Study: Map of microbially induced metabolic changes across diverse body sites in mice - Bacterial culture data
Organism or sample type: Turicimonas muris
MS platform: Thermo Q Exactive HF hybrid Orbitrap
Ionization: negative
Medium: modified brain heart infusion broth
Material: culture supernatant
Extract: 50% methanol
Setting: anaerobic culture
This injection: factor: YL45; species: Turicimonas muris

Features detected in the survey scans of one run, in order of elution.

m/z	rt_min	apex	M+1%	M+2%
61.979	4.79	3.1e4	-	-
212.001	4.79	3.0e4	-	-
245.113	4.79	2.9e4	-	-
169.025	4.79	2.6e4	-	-
128.047	4.79	2.4e4	-	-
362.874	4.79	2.1e4	-	-
455.249	4.79	2.0e4	-	-
231.955	4.79	1.8e4	-	-
179.011	4.79	1.7e4	-	-
364.036	4.79	1.6e4	-	-
265.147	4.79	1.6e4	-	-
256.962	4.79	1.4e4	-	-
63.992	4.79	1.2e4	-	-
252.947	4.79	1.2e4	-	-
229.915	4.79	1.2e4	-	-
93.009	4.79	1.1e4	-	-
183.969	4.79	1.1e4	-	-
414.140	4.79	1.1e4	-	-
358.143	4.80	7.5e4	-	-
265.110	4.80	6.0e4	-	-
240.048	4.80	3.5e4	-	-
228.986	4.80	2.7e4	-	-
88.988	4.80	2.2e4	-	-
436.180	4.80	1.7e4	-	-
361.009	4.80	1.7e4	-	-
98.949	4.80	1.4e4	-	-
72.017	4.80	1.3e4	-	-
151.020	4.80	1.1e4	-	-
273.964	4.82	1.0e5	-	-
338.171	4.82	7.1e4	-	-
185.056	4.82	6.6e4	-	-
256.118	4.82	5.6e4	20	-
162.048	4.82	5.2e4	-	-
229.959	4.82	3.4e4	-	-
347.046	4.82	2.4e4	-	-
373.124	4.82	2.2e4	-	-
518.233	4.82	1.8e4	-	-
397.207	4.82	1.8e4	-	-
116.007	4.82	1.7e4	-	-
271.985	4.82	1.6e4	-	-
217.930	4.82	1.4e4	-	-
309.118	4.82	1.3e4	-	-
201.967	4.82	1.3e4	-	-
388.186	4.83	8.5e4	22	-
157.871	4.83	4.8e4	-	-
114.027	4.83	3.8e4	-	-
174.040	4.83	3.7e4	-	-
547.166	4.83	2.9e4	-	-
243.134	4.83	2.5e4	-	-
89.040	4.83	2.5e4	-	-
165.040	4.83	2.3e4	-	-
192.033	4.83	1.8e4	-	-
237.079	4.83	1.6e4	-	-
381.084	4.83	1.6e4	-	-
279.982	4.83	1.4e4	-	-
185.970	4.83	1.2e4	-	-
82.954	4.83	1.2e4	-	-
423.197	4.83	1.1e4	-	-
85.029	4.84	9.2e4	-	-
306.967	4.84	8.3e4	-	-
292.870	4.84	5.8e4	-	-
270.090	4.84	4.2e4	-	-
441.197	4.84	3.8e4	-	-
156.030	4.84	3.8e4	-	-
319.983	4.84	3.7e4	-	-
207.050	4.84	2.6e4	-	-
335.002	4.84	2.5e4	-	-
492.218	4.84	2.3e4	-	-
285.144	4.84	2.3e4	-	-
312.975	4.84	1.8e4	-	-
332.004	4.84	1.7e4	-	-
269.113	4.84	1.7e4	-	-
273.977	4.84	1.7e4	-	-
406.142	4.84	1.5e4	-	-
97.029	4.84	1.4e4	-	-
286.880	4.84	1.4e4	-	-
365.118	4.84	1.2e4	-	-
273.072	4.84	1.2e4	-	-
163.049	4.84	1.1e4	-	-
291.876	4.84	1.1e4	-	-
130.014	4.85	9.7e4	-	-
347.093	4.85	6.6e4	12	-
310.077	4.85	4.5e4	-	-
95.013	4.85	3.6e4	-	-
309.042	4.85	3.5e4	-	-
295.946	4.85	2.8e4	-	-
144.991	4.85	2.6e4	-	-
290.954	4.85	2.2e4	-	-
119.946	4.85	1.5e4	-	-
293.113	4.85	1.3e4	-	-
222.829	4.86	2.6e4	-	-
328.150	4.86	1.9e4	-	-
227.053	4.86	1.8e4	-	-
68.995	4.86	1.2e4	-	-
129.975	4.87	3.1e4	-	-
207.918	4.87	3.0e4	-	-
278.069	4.87	2.9e4	-	-
387.139	4.87	2.1e4	-	-
248.921	4.87	1.9e4	-	-
224.826	4.87	1.8e4	-	-
427.197	4.87	1.4e4	-	-
313.879	4.87	1.2e4	-	-
122.975	4.87	1.1e4	-	-
157.871	4.88	6.0e4	-	-
146.965	4.88	4.7e4	-	-
180.878	4.88	3.7e4	-	-
101.980	4.88	2.2e4	-	-
375.150	4.89	7.6e4	14	-
185.949	4.89	3.3e4	-	-
184.072	4.89	2.2e4	-	-
332.112	4.89	2.0e4	-	-
273.108	4.89	1.2e4	-	-
187.072	4.90	2.9e4	-	-
207.050	4.90	2.5e4	-	-
366.090	4.90	2.2e4	-	-
350.129	4.90	1.9e4	-	-
311.882	4.90	1.9e4	-	-
340.069	4.90	1.6e4	-	-
280.081	4.91	9.4e4	11	-
199.804	4.91	9.1e4	-	-
246.846	4.91	1.2e4	-	-
395.129	4.92	9.0e4	14	-
283.053	4.92	4.5e4	-	-
185.949	4.92	3.5e4	-	-
160.007	4.92	3.4e4	-	-
197.056	4.92	2.1e4	-	-
295.102	4.92	2.0e4	-	-
246.097	4.92	1.8e4	-	-
151.996	4.92	1.7e4	-	-
300.082	4.92	1.6e4	-	-
314.991	4.92	1.5e4	-	-
201.801	4.92	1.5e4	-	-
244.849	4.92	1.5e4	-	-
218.816	4.92	1.3e4	-	-
601.251	4.92	1.3e4	-	-
322.064	4.92	1.2e4	-	-
115.040	4.93	7.9e4	-	-
351.103	4.93	4.3e4	-	-
303.919	4.93	3.2e4	-	-
127.051	4.94	1.7e4	-	-
404.181	4.95	4.2e4	27	-
413.181	4.95	2.4e4	-	-
125.046	4.95	1.6e4	-	-
340.150	4.95	1.5e4	-	-
239.027	4.95	1.3e4	-	-
74.024	4.95	1.3e4	-	-
406.142	4.96	5.5e4	26	-
255.821	4.96	4.1e4	-	-
339.896	4.96	3.8e4	-	-
600.247	4.96	3.7e4	-	-
508.275	4.96	2.9e4	-	-
341.893	4.96	2.8e4	-	-
305.917	4.96	2.2e4	-	-
317.134	4.96	1.8e4	-	-
418.096	4.96	1.6e4	-	-
172.044	4.96	1.6e4	-	-
117.030	4.96	1.6e4	-	-
220.813	4.96	1.2e4	-	-
331.113	4.96	1.2e4	-	-
390.115	4.96	1.2e4	-	-
297.092	4.96	1.1e4	-	-
396.114	4.98	8.0e4	18	-
352.088	4.98	5.9e4	10	-
257.818	4.98	4.0e4	-	-
135.031	4.98	2.7e4	-	-
330.068	4.98	2.5e4	-	-
345.129	4.98	2.5e4	-	-
305.046	4.98	1.8e4	-	-
413.002	4.98	1.7e4	-	-
535.152	4.98	1.6e4	-	-
552.178	4.98	1.2e4	-	-
97.931	4.98	1.2e4	-	-
447.135	4.99	5.1e4	18	-
303.049	4.99	4.9e4	-	-
185.949	4.99	3.3e4	-	-
268.069	4.99	1.9e4	-	-
374.070	4.99	1.3e4	-	-
357.104	4.99	1.1e4	-	-
335.059	5.00	7.8e4	12	-
375.150	5.00	5.9e4	16	-
397.171	5.00	2.0e4	-	-
461.181	5.00	1.2e4	-	-
380.143	5.00	1.2e4	-	-
241.082	5.01	8.8e4	9	-
348.132	5.01	8.4e4	15	35
373.124	5.01	6.2e4	-	-
319.095	5.01	4.5e4	-	-
456.179	5.01	3.0e4	-	-
275.087	5.01	1.6e4	-	-
440.067	5.01	1.4e4	-	-
226.082	5.01	1.3e4	-	-
132.030	5.02	7.2e4	-	-
118.924	5.02	5.8e4	-	-
745.354	5.02	3.7e4	37	-
209.066	5.02	1.5e4	-	-
259.815	5.02	1.5e4	-	-
175.957	5.02	1.3e4	-	-
223.071	5.03	5.7e4	-	-
180.066	5.03	3.6e4	-	-
246.061	5.04	4.2e4	-	-
159.869	5.04	3.6e4	-	-
353.109	5.04	2.0e4	-	-
168.066	5.04	1.3e4	-	-
328.087	5.04	1.3e4	-	-
278.827	5.04	1.2e4	-	-
336.119	5.06	1.0e5	17	-
334.116	5.06	4.5e4	-	-
249.807	5.06	4.1e4	-	-
185.949	5.06	3.6e4	-	-
326.090	5.06	3.2e4	-	-
361.135	5.06	2.5e4	-	-
181.071	5.06	2.2e4	-	-
375.129	5.06	2.1e4	-	-
411.223	5.06	2.0e4	-	-
230.012	5.06	1.9e4	-	-
108.935	5.06	1.8e4	-	-
419.156	5.06	1.6e4	-	-
383.155	5.06	1.6e4	-	-
336.113	5.06	1.5e4	-	-
283.067	5.08	9.1e4	-	-
346.139	5.08	5.2e4	15	-
207.050	5.08	1.9e4	-	-
582.312	5.08	1.7e4	-	-
201.040	5.08	1.4e4	-	-
110.035	5.08	1.2e4	-	-
169.834	5.08	1.1e4	-	-
170.056	5.09	1.1e5	6	-
187.024	5.09	1.0e5	-	-
188.948	5.09	5.0e4	-	-
167.836	5.09	3.3e4	-	-
381.084	5.09	2.2e4	-	-
92.929	5.09	1.8e4	-	-
181.050	5.09	1.5e4	-	-
115.020	5.09	1.1e4	-	-
242.102	5.09	1.1e4	-	-
171.831	5.09	1.1e4	-	-
184.072	5.10	9.6e4	7	-
228.098	5.10	7.9e4	8	-
249.807	5.10	4.6e4	-	-
169.833	5.10	3.1e4	-	-
455.213	5.10	2.6e4	-	-
230.066	5.10	2.2e4	-	-
375.139	5.10	1.5e4	-	-
324.155	5.14	2.0e4	-	-
343.089	5.15	1.1e5	-	-
218.066	5.15	9.0e4	8	-
311.079	5.15	3.4e4	-	-
338.098	5.15	3.0e4	-	-
551.212	5.15	2.9e4	36	-
360.118	5.15	2.7e4	-	-
112.040	5.15	1.5e4	-	-
375.027	5.15	1.4e4	-	-
289.085	5.15	1.4e4	-	-
560.208	5.15	1.3e4	-	-
377.027	5.15	1.2e4	-	-
276.100	5.15	1.1e4	-	-
182.896	5.15	1.1e4	-	-
159.029	5.16	8.3e4	-	-
241.082	5.16	7.2e4	13	-
390.165	5.16	4.1e4	25	-
186.040	5.16	3.9e4	-	-
445.153	5.16	3.7e4	-	-
370.080	5.16	3.1e4	-	-
441.233	5.16	3.0e4	-	-
136.861	5.16	3.0e4	-	-
220.027	5.16	2.9e4	-	-
530.236	5.16	2.1e4	-	-
358.160	5.16	1.3e4	-	-
562.247	5.17	5.1e4	24	-
174.040	5.17	4.7e4	-	-
176.056	5.17	4.0e4	-	-
217.034	5.17	3.3e4	-	-
89.008	5.17	2.9e4	-	-
189.931	5.17	2.1e4	-	-
351.092	5.17	2.1e4	-	-
153.000	5.17	1.8e4	-	-
421.144	5.17	1.3e4	-	-
126.055	5.17	1.2e4	-	-
214.973	5.17	1.2e4	-	-
170.045	5.17	1.2e4	-	-
217.082	5.17	1.1e4	-	-
140.035	5.17	1.1e4	-	-
200.056	5.18	7.3e4	-	-
142.050	5.18	6.3e4	-	-
226.799	5.18	5.4e4	-	-
535.184	5.18	3.7e4	29	-
309.021	5.18	1.9e4	-	-
73.029	5.18	1.9e4	-	-
407.165	5.18	1.8e4	-	-
243.134	5.18	1.7e4	-	-
157.050	5.18	1.6e4	-	-
147.938	5.18	1.4e4	-	-
424.029	5.18	1.3e4	-	-
141.019	5.18	1.2e4	-	-
233.935	5.18	1.2e4	-	-
290.033	5.19	5.4e4	-	-
207.050	5.19	4.1e4	-	-
114.948	5.19	3.3e4	-	-
358.999	5.19	2.7e4	-	-
495.257	5.19	2.6e4	-	-
284.124	5.19	2.1e4	-	-
412.029	5.19	1.7e4	-	-
294.097	5.19	1.7e4	-	-
290.102	5.19	1.6e4	-	-
297.048	5.19	1.4e4	-	-
99.045	5.19	1.3e4	-	-
273.108	5.19	1.2e4	-	-
324.985	5.19	1.2e4	-	-
410.098	5.19	1.1e4	-	-
226.801	5.20	9.7e4	-	-
125.024	5.20	7.0e4	-	-
95.013	5.20	6.8e4	-	-
322.070	5.20	5.7e4	-	-
295.051	5.20	5.5e4	-	-
344.090	5.20	5.1e4	-	-
185.027	5.20	4.3e4	-	-
260.074	5.20	4.2e4	-	-
260.071	5.20	3.7e4	-	-
360.999	5.20	3.1e4	-	-
544.180	5.20	2.9e4	-	-
405.004	5.20	2.8e4	-	-
343.035	5.20	2.4e4	-	-
404.181	5.20	2.3e4	-	-
317.033	5.20	2.2e4	-	-
83.014	5.20	2.1e4	-	-
285.144	5.20	1.9e4	-	-
483.244	5.20	1.7e4	-	-
138.860	5.20	1.6e4	-	-
167.082	5.20	1.5e4	-	-
409.207	5.20	1.5e4	-	-
395.049	5.20	1.2e4	-	-
366.072	5.20	1.2e4	-	-
162.934	5.20	1.2e4	-	-
136.862	5.21	9.5e4	-	-
165.019	5.21	7.6e4	10	-
159.869	5.21	7.3e4	-	-
319.983	5.21	6.3e4	12	-
228.798	5.21	4.1e4	-	-
255.071	5.21	3.8e4	-	-
293.048	5.21	3.8e4	-	-
397.207	5.21	2.4e4	-	-
258.006	5.21	1.7e4	-	-
191.931	5.21	1.7e4	-	-
362.995	5.21	1.6e4	-	-
129.936	5.21	1.4e4	-	-
323.977	5.21	1.3e4	-	-
189.040	5.21	1.3e4	-	-
426.909	5.21	1.3e4	-	-
220.959	5.21	1.2e4	-	-
158.938	5.22	4.2e4	-	-
157.061	5.22	4.2e4	-	-
165.040	5.22	4.0e4	-	-
218.959	5.22	4.0e4	-	-
337.124	5.22	2.6e4	-	-
185.949	5.22	2.5e4	-	-
455.213	5.22	2.4e4	-	-
136.991	5.22	2.3e4	-	-
177.040	5.22	2.0e4	-	-
280.980	5.22	1.9e4	-	-
97.029	5.22	1.9e4	-	-
485.259	5.22	1.6e4	-	-
272.124	5.22	1.4e4	-	-
241.001	5.22	1.4e4	-	-
547.166	5.22	1.3e4	-	-
282.975	5.22	1.1e4	-	-
121.913	5.22	1.1e4	-	-
104.929	5.23	2.2e4	-	-
243.054	5.23	1.9e4	-	-
107.035	5.23	1.7e4	-	-
429.179	5.23	1.4e4	-	-
214.071	5.23	1.3e4	-	-
168.029	5.23	1.2e4	-	-
201.070	5.23	1.1e4	-	-
207.050	5.24	5.4e4	-	-
102.933	5.24	4.1e4	-	-
133.991	5.24	2.3e4	-	-
145.941	5.24	1.2e4	-	-
256.129	5.25	8.5e4	12	-
148.918	5.25	7.5e4	-	-
240.050	5.25	4.1e4	-	-
366.107	5.25	3.8e4	14	51
455.249	5.25	2.7e4	-	-
104.953	5.25	2.1e4	-	-
92.928	5.25	1.8e4	-	-
239.996	5.25	1.4e4	-	-
223.045	5.25	1.3e4	-	-
218.012	5.25	1.2e4	-	-
575.200	5.25	1.1e4	-	-
342.165	5.27	1.0e5	17	-
180.972	5.27	4.7e4	-	-
310.064	5.27	3.3e4	-	-
185.949	5.27	2.4e4	-	-
374.129	5.27	1.7e4	-	-
130.957	5.27	1.3e4	-	-
187.072	5.27	1.1e4	-	-
422.140	5.28	3.3e4	-	-
278.069	5.28	2.2e4	-	-
334.116	5.28	1.6e4	-	-
321.108	5.28	1.6e4	-	-
114.989	5.28	1.3e4	-	-
